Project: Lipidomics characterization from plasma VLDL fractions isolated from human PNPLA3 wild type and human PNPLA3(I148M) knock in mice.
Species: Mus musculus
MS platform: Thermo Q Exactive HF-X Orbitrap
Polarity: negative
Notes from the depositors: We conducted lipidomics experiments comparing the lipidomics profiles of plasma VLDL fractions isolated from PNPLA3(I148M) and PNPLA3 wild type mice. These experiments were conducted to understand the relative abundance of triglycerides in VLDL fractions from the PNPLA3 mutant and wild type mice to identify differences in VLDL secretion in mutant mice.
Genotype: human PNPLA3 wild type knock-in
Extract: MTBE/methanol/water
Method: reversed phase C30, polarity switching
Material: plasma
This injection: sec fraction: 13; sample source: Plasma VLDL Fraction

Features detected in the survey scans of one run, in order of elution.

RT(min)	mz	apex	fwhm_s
22.45	613.5659	7.4e4	5
22.47	836.8153	9.9e4	12
22.47	221.1542	9.3e4	14
22.47	249.2192	9.1e4	7
22.47	345.9828	8.5e4	9
22.47	733.7458	7.3e4	9
22.47	400.1084	6.8e4	5
22.48	814.6020	2.0e5	62
22.48	863.8433	1.3e5	34
22.48	798.6074	1.1e5	86
22.48	407.1457	6.0e4	6
22.49	467.9483	1.1e5	34
22.49	378.9188	1.1e5	10
22.49	510.8822	9.8e4	10
22.51	243.0603	1.1e5	15
22.51	557.5031	8.9e4	40
22.52	653.6087	1.2e5	45
22.52	358.0866	1.1e5	6
22.52	485.1624	7.5e4	13
22.54	300.9762	1.3e5	68
22.54	793.6299	1.1e5	62
22.54	919.9051	9.6e4	7
22.54	229.1081	9.2e4	10
22.55	249.1497	1.2e5	7
22.55	504.8778	9.2e4	20
22.57	709.6465	1.9e5	19
22.57	426.9511	1.1e5	26
22.57	542.8552	9.9e4	19
22.57	202.9179	9.2e4	11
22.58	572.8873	9.6e4	14
22.58	590.8325	7.2e4	7
22.60	588.8353	1.2e5	23
22.60	249.1184	1.0e5	37
22.60	248.8273	1.0e5	40
22.60	544.9669	9.3e4	11
22.60	265.1479	8.4e4	7
22.61	542.4861	1.2e5	70
22.61	606.8496	8.3e4	6
22.61	317.9656	8.2e4	9
22.64	229.9159	7.7e4	4
22.66	808.7845	1.1e5	36
22.66	286.1161	1.1e5	15
22.67	625.5772	1.6e5	77
22.70	403.0931	1.9e5	95
22.70	681.6398	1.1e5	7
22.71	565.5572	1.9e5	22
22.71	469.9139	1.7e5	10
22.71	273.1206	1.6e5	61
22.71	244.1065	1.5e5	19
22.71	255.1099	7.3e4	7
22.73	567.5369	2.1e5	11
22.73	656.8862	2.1e5	14
22.73	483.4427	2.0e5	17
22.73	579.5730	1.9e5	19
22.73	538.5293	1.7e5	4
22.73	314.1088	1.7e5	18
22.73	691.6980	1.6e5	9
22.73	278.1109	1.6e5	18
22.73	241.0946	1.5e5	18
22.73	341.1584	1.3e5	17
22.73	303.1317	1.2e5	10
22.73	456.8980	1.1e5	17
22.73	426.4042	1.1e5	9
22.73	221.1545	1.1e5	19
22.73	365.1354	1.0e5	7
22.73	301.5267	1.0e5	13
22.73	323.0364	9.3e4	15
22.73	371.1685	8.8e4	37
22.73	480.9593	7.7e4	11
22.74	397.3690	2.0e5	14
22.74	402.9853	1.9e5	11
22.74	455.4114	1.8e5	20
22.74	341.1083	1.8e5	7
22.74	595.5683	1.7e5	9
22.74	578.8697	1.6e5	9
22.74	325.0342	1.5e5	6
22.74	538.9607	1.5e5	4
22.74	343.9260	1.4e5	8
22.74	327.0927	1.4e5	6
22.74	267.0103	1.4e5	13
22.74	468.8971	1.2e5	3
22.74	342.0538	1.2e5	13
22.74	364.8781	1.2e5	5
22.74	225.8970	1.2e5	11
22.74	536.8852	1.2e5	9
22.74	854.9627	1.1e5	9
22.74	747.7620	1.0e5	5
22.74	727.6005	9.9e4	9
22.74	720.7327	9.4e4	10
22.74	471.1463	9.0e4	10
22.74	429.1357	8.7e4	12
22.76	264.9345	2.1e5	13
22.76	705.7146	2.1e5	8
22.76	378.9190	2.0e5	9
22.76	414.1248	2.0e5	7
22.76	333.9384	2.0e5	9
22.76	743.5958	1.9e5	28
22.76	300.0817	1.8e5	8
22.76	308.9164	1.8e5	5
22.76	332.9224	1.8e5	7
22.76	321.9442	1.8e5	8
22.76	396.8917	1.8e5	8
22.76	470.9727	1.8e5	9
22.76	444.8920	1.8e5	6
22.76	294.9530	1.7e5	5
22.76	401.9261	1.7e5	10
22.76	292.0903	1.7e5	15
22.76	852.9646	1.7e5	43
22.76	439.8891	1.7e5	9
22.76	707.6936	1.6e5	38
22.76	400.1089	1.5e5	10
22.76	435.8945	1.5e5	6
22.76	535.9355	1.5e5	13
22.76	400.9096	1.5e5	14
22.76	265.9507	1.5e5	4
22.76	253.0889	1.4e5	11
22.76	489.9303	1.4e5	12
22.76	208.0493	1.4e5	18
22.76	507.8764	1.4e5	3
22.76	296.8903	1.3e5	6
22.76	293.1028	1.3e5	11
22.76	277.0716	1.2e5	6
22.76	383.3535	1.2e5	30
22.76	385.1475	1.2e5	6
22.76	414.9854	1.2e5	7
22.76	737.5808	1.2e5	17
22.76	719.7303	1.2e5	10
22.76	522.9114	1.1e5	18
22.76	402.8850	1.1e5	5
22.76	525.4714	1.0e5	18
22.76	246.1211	9.9e4	13
22.76	485.1623	9.9e4	13
22.76	399.1502	9.8e4	15
22.76	556.8717	9.3e4	25
22.76	721.7096	8.5e4	8
22.76	375.1642	8.1e4	5
22.77	455.1517	1.9e5	17
22.77	651.6310	1.9e5	11
22.77	679.6617	1.9e5	8
22.77	623.5995	1.9e5	9
22.77	607.6050	1.8e5	9
22.77	428.1013	1.7e5	11
22.77	593.5886	1.7e5	9
22.77	664.6707	1.6e5	10
22.77	301.0769	1.6e5	7
22.77	735.7254	1.4e5	17
22.77	329.1584	1.4e5	30
22.77	733.7459	1.4e5	13
22.77	557.9170	1.4e5	6
22.77	361.1481	1.3e5	12
22.77	791.7877	1.2e5	11
22.77	386.1298	1.2e5	42
22.77	719.5879	1.2e5	5
22.77	300.1316	1.2e5	10
22.77	505.9040	1.1e5	13
22.77	492.8563	1.0e5	22
22.77	1011.8719	1.0e5	5
22.77	525.4908	1.0e5	8
22.77	315.1426	8.2e4	13
22.79	677.6826	2.1e5	14
22.79	357.1531	2.0e5	16
22.79	621.6201	1.8e5	14
22.79	511.4739	1.7e5	10
22.79	468.4510	1.2e5	167
22.79	497.4587	1.2e5	7
22.79	279.1211	1.1e5	6
22.79	264.0952	1.1e5	12
22.79	552.5452	1.0e5	11
22.79	237.0877	1.0e5	18
22.80	503.8830	8.4e4	9
22.82	387.1143	7.1e4	7
22.82	542.8555	6.8e4	12
22.82	227.1151	6.6e4	14
22.83	514.9216	1.4e5	29
22.83	752.7213	1.4e5	82
22.83	213.0991	1.0e5	16
22.83	570.5177	7.8e4	5
22.85	772.9585	2.0e5	21
22.85	736.5858	1.5e5	20
22.85	474.9075	6.5e4	7
22.86	572.8881	9.4e4	10
22.88	257.1255	1.1e5	42
22.88	557.5027	9.6e4	5
22.88	297.1532	8.9e4	7
22.89	311.1691	1.7e5	65
22.89	807.7807	1.6e5	151
22.89	835.8124	1.6e5	18
22.89	585.5352	9.8e4	6
22.93	705.7150	1.0e5	6
22.93	230.0415	1.0e5	38
22.93	508.8943	9.7e4	27
22.95	212.9105	1.2e5	8
22.95	492.8561	9.5e4	7
22.95	208.0725	8.6e4	11
22.96	224.9796	1.6e5	7
22.96	250.1604	8.7e4	8
22.99	641.5983	6.8e4	11
23.01	224.9767	1.8e5	18
23.01	331.1133	1.3e5	8
23.01	253.0890	1.1e5	11
23.01	506.8725	9.1e4	22
23.02	696.6587	1.7e5	165
23.02	544.9671	1.1e5	8
23.02	300.1316	6.4e4	10
23.02	286.1162	6.1e4	8
23.04	793.6299	1.3e5	66
23.04	456.8981	1.2e5	19
23.04	490.8587	9.4e4	27
23.05	557.5041	1.2e5	8
23.05	249.0230	9.8e4	13
23.05	300.9760	9.7e4	25
23.05	719.5877	7.9e4	7
23.05	342.0536	7.4e4	12
23.07	780.7520	1.4e5	28
23.07	243.0602	1.0e5	20
23.07	390.8709	9.1e4	36
23.08	891.8749	1.3e5	20
23.08	836.8152	8.8e4	16
23.10	713.6212	1.7e5	14
23.10	864.8464	1.3e5	28
23.10	854.9616	1.1e5	20
23.10	212.9878	7.2e4	5
23.11	317.9656	1.4e5	29
23.11	494.8530	1.1e5	17
23.11	808.7846	1.0e5	24
23.13	249.2187	1.1e5	27
23.13	593.5888	9.2e4	7
23.13	553.5028	8.0e4	7
23.14	498.7854	2.1e5	10
23.14	346.8722	1.8e5	15
23.14	250.9807	1.4e5	43
23.14	236.9299	1.1e5	7
23.14	225.8971	1.1e5	22
23.14	229.9374	1.1e5	38
23.14	213.0990	9.9e4	14
23.16	588.8359	1.1e5	11
23.16	598.5493	9.2e4	14
23.16	344.0909	8.5e4	9
23.17	399.9603	1.2e5	13
23.17	486.4236	1.1e5	76
23.17	466.9446	1.1e5	22
23.17	567.5365	9.5e4	10
23.17	339.2003	9.1e4	7
23.17	691.6994	8.9e4	7
23.19	426.9511	1.2e5	38
23.19	221.1541	1.0e5	7
23.19	707.6937	7.8e4	10
23.19	262.1236	7.5e4	9
23.20	236.1056	1.3e5	116
23.20	594.9636	1.2e5	26
23.20	249.1497	1.1e5	11
23.20	202.9178	9.1e4	11
23.20	556.8705	8.7e4	10
23.20	315.1425	7.7e4	6
23.20	508.8940	7.7e4	5
23.20	402.9850	7.3e4	10
23.22	248.8298	1.1e5	20
23.23	529.4723	1.3e5	104
23.23	426.9853	1.2e5	27
23.24	557.5030	1.3e5	25
23.24	458.8949	1.3e5	42
23.26	257.9395	1.2e5	75
23.26	250.1604	9.1e4	23
23.26	304.1267	8.1e4	10
23.26	245.9891	7.2e4	9
23.28	519.9191	5.9e4	6
23.29	264.9344	1.2e5	6
23.29	727.5999	1.1e5	6
23.29	663.6678	1.0e5	13
23.29	204.9700	8.7e4	6
23.29	208.0726	6.9e4	8
23.31	891.8742	1.4e5	39
23.31	386.1297	1.2e5	14
23.31	384.0838	1.0e5	15
23.31	510.4975	9.7e4	34
23.32	556.8712	1.1e5	8
23.32	572.8883	9.6e4	7
23.32	372.1268	8.6e4	10
23.32	246.1212	7.5e4	12
23.33	286.1161	1.1e5	23
23.33	544.9672	9.5e4	11
23.35	224.9795	1.8e5	8
23.35	243.0604	1.2e5	24
23.35	358.0866	1.0e5	15
23.35	221.1541	8.2e4	18
23.35	635.6356	7.8e4	18
23.35	613.5654	7.7e4	7
23.35	247.7944	7.7e4	18
23.35	255.1098	7.4e4	8
23.36	525.4710	1.3e5	23
23.36	679.6622	9.1e4	10
23.36	522.9109	9.1e4	40
23.36	231.0486	9.0e4	20
23.36	677.6828	8.9e4	17
23.36	719.7293	7.3e4	6
23.38	269.1400	1.1e5	51
23.39	262.0751	1.6e5	35
23.39	292.0903	1.1e5	73
23.39	710.6495	9.2e4	15
23.39	892.8767	6.9e4	5
23.41	200.9191	9.3e4	35
23.41	237.0877	8.3e4	19
23.42	593.5888	1.2e5	13
23.42	492.8562	1.2e5	39
23.42	333.9385	1.1e5	11
23.42	267.0105	1.0e5	9
23.42	919.9068	9.6e4	23
23.42	249.1498	9.0e4	18
23.42	262.1235	8.5e4	19
23.42	607.6048	7.1e4	8
23.44	798.6071	1.5e5	132
23.44	570.5170	1.3e5	55
23.44	466.9449	1.1e5	60
23.44	578.8693	8.9e4	9
23.44	294.9529	8.0e4	8
23.44	341.1582	7.1e4	9
23.45	399.9605	1.2e5	6
23.47	570.8899	1.1e5	35
23.47	229.9159	8.1e4	17
23.47	490.8585	7.2e4	10
23.48	224.9782	1.9e5	46
23.48	653.6089	1.3e5	103
23.48	579.5732	9.3e4	15
23.48	301.5265	8.2e4	5
23.48	427.1564	8.0e4	8
23.50	248.9369	1.6e5	4
23.50	691.6983	8.2e4	6
23.50	504.8753	8.0e4	8
23.50	426.4039	7.4e4	9
23.50	585.5355	7.0e4	12
23.51	497.4397	1.1e5	10
23.51	535.9353	7.4e4	9
23.51	356.9791	6.9e4	10
23.53	331.1128	1.0e5	8
23.53	225.8969	9.2e4	10
23.53	213.0990	9.1e4	25
23.53	341.1081	9.0e4	7
23.53	572.8877	8.1e4	8
23.53	733.7444	8.1e4	6
23.53	229.1081	7.4e4	12
23.54	595.5678	1.1e5	16
23.54	227.1150	9.3e4	7
23.54	383.1187	7.7e4	7
23.56	835.8122	1.5e5	108
23.56	440.4194	9.6e4	17
23.56	429.3570	8.0e4	4
23.56	542.8553	7.3e4	8
23.57	486.4236	1.4e5	31
23.57	467.9477	1.0e5	20
23.57	276.1036	1.0e5	30
23.57	314.1090	9.8e4	25
23.57	525.4709	9.4e4	7
23.57	852.9649	7.7e4	10
23.57	534.8664	7.5e4	11
23.57	501.4404	6.5e4	4
23.58	241.0945	1.5e5	52
23.58	496.4830	8.6e4	7
23.58	231.0484	6.7e4	9
23.60	236.9299	1.4e5	31
23.60	262.9895	9.9e4	7
23.60	763.6059	9.2e4	14
23.63	385.9391	1.2e5	23
23.63	838.9491	1.0e5	18
23.64	506.8723	1.1e5	23
23.66	521.9150	9.4e4	18
23.66	427.1563	8.8e4	14
23.66	371.1688	8.1e4	20
23.67	386.1300	1.2e5	19
23.67	460.8917	8.9e4	11
23.67	202.9178	8.9e4	11
23.67	249.1165	8.3e4	11
23.67	444.9741	6.6e4	8
23.69	702.5882	1.4e5	49
23.69	458.8949	1.2e5	35
23.69	426.4043	9.8e4	12
23.69	301.5254	9.4e4	28
23.69	593.5890	7.9e4	20
23.69	421.9423	7.5e4	6
23.70	486.9523	9.1e4	4
23.72	462.3236	7.7e4	11
23.73	247.7944	9.7e4	14
23.73	514.9217	9.2e4	18
23.75	625.5775	1.9e5	9
23.75	341.1585	9.1e4	23
23.75	838.9474	6.8e4	5
23.76	544.9670	1.2e5	32
23.76	267.0104	8.8e4	7
23.76	365.1350	8.1e4	6
23.76	265.1478	7.4e4	6
23.78	595.5686	1.1e5	9
23.78	200.9190	1.0e5	19
23.78	892.8790	9.6e4	19
23.78	808.7847	9.0e4	17
23.78	221.1544	8.7e4	11
23.79	248.9380	2.0e5	3
23.79	264.9344	1.1e5	17
23.79	456.8979	9.4e4	42
23.79	315.1425	8.7e4	8
23.81	300.9762	9.7e4	10
23.81	229.1079	6.9e4	8
